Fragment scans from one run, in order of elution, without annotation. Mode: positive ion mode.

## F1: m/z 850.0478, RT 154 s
strong (>30%): 807.998 850.045
medium (5-30%): 808.995 319.936 431.955 676.005 243.940 523.951
weak (<5%): 676.985 451.957 247.019 254.968 809.994

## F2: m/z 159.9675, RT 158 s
strong (>30%): 123.960 125.090 123.082 113.960 114.949
medium (5-30%): 118.933

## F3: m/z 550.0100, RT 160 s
strong (>30%): 526.996 151.982 337.096 311.191 433.940 212.912 131.977 152.999 331.218 461.003 341.932 113.961 115.960 452.930

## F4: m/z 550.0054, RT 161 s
strong (>30%): 134.966 181.091 299.933 236.974 508.980 338.925 115.962 246.928 409.945 538.489 133.970 151.983 248.917 336.990

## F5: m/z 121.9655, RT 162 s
strong (>30%): 121.967
medium (5-30%): 122.065 121.037 122.018

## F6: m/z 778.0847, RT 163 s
strong (>30%): 693.995 736.030
medium (5-30%): 351.992 583.007 298.968 690.852 311.192 162.964 579.982 378.999 580.971 763.096 333.141 404.083

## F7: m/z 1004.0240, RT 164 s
strong (>30%): 943.981
medium (5-30%): 285.014 247.910 822.039 528.046 394.892 308.010 805.020 720.842 680.919 818.140 868.876 834.956 406.991

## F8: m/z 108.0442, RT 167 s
strong (>30%): 108.045
medium (5-30%): 107.051

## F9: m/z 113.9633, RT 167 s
strong (>30%): 113.966
medium (5-30%): 97.060 98.064

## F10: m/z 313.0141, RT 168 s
strong (>30%): 313.014 184.005
medium (5-30%): 148.051 105.029 136.037 191.961 253.245
weak (<5%): 133.097 289.264 311.288 265.992 168.010 209.157 251.135

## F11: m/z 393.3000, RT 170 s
strong (>30%): 393.297
medium (5-30%): 327.158 167.022 329.176 365.205 311.169 265.002 308.224 391.200 282.912
weak (<5%): 328.366 326.195 341.195 326.724

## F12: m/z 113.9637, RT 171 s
strong (>30%): 114.091 113.060 113.025
medium (5-30%): 113.960

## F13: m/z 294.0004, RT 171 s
strong (>30%): 252.969 251.975 252.991 226.951 270.982
medium (5-30%): 206.991 167.071 208.983 197.021 287.151 207.980 212.886 250.970 264.856

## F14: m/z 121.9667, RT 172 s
strong (>30%): 121.965
medium (5-30%): 88.022 104.958

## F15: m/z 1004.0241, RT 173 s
strong (>30%): 943.997 945.004
medium (5-30%): 946.010 755.063 945.104 751.111 337.103 820.667 506.193 921.309 363.138 1000.993 921.998 679.002

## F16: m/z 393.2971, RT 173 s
strong (>30%): 393.298
medium (5-30%): 229.029 387.147 215.052 355.136 189.124 271.096 353.172 149.026 303.186 372.199 390.149 335.287 349.207

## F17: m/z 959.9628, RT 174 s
strong (>30%): 959.974 958.002
medium (5-30%): 239.123 477.059 686.204 563.956 229.912 940.989 248.931 453.018 308.868 424.769 885.955 481.070

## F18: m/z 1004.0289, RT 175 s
strong (>30%): 943.995
medium (5-30%): 944.994 946.018 616.166 789.965 651.955 528.990 719.420 803.295
weak (<5%): 657.985 621.936 428.903 741.174 748.313

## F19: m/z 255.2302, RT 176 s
strong (>30%): 237.220 238.222 219.207 111.079 239.156
medium (5-30%): 97.103 103.074 173.971 185.148

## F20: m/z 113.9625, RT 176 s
strong (>30%): 114.092 113.964 114.028
medium (5-30%): 113.028

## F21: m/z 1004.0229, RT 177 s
strong (>30%): 943.993
medium (5-30%): 945.011 946.033 881.628 115.053 843.625 588.812 331.214 490.867 793.896
weak (<5%): 770.970 923.002 655.174 732.115

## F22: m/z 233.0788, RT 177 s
strong (>30%): 233.077
medium (5-30%): 214.996

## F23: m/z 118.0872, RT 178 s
strong (>30%): 118.087
medium (5-30%): 77.005

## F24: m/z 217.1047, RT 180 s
strong (>30%): 217.104
medium (5-30%): 183.102 151.936 201.117 144.110

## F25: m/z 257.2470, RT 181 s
strong (>30%): 257.245
medium (5-30%): 125.989 238.227 85.099 149.130 189.047 89.056 164.149 228.103 223.202 170.969 216.068

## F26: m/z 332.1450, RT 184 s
strong (>30%): 149.060
medium (5-30%): 105.040 251.131 150.068 135.062 311.200 330.238 203.028 293.004 309.911 206.971 250.976 315.121 303.177

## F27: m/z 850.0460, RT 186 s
strong (>30%): 808.004
medium (5-30%): 850.047 675.980 809.010 655.987 452.957 677.969 451.958
weak (<5%): 228.906 563.964 543.962 471.960 320.919 299.919

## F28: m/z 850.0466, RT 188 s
strong (>30%): 807.999 809.000 850.045
medium (5-30%): 695.985 675.974 543.964 236.958 563.967 195.001
weak (<5%): 471.965 319.931 282.947 655.986

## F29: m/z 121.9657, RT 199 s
strong (>30%): 121.965
medium (5-30%): 99.532 113.960

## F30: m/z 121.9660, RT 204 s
strong (>30%): 121.966
medium (5-30%): 99.532

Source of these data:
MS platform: maXis
Preparation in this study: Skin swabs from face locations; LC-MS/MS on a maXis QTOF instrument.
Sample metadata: run type: pooled QC
Title: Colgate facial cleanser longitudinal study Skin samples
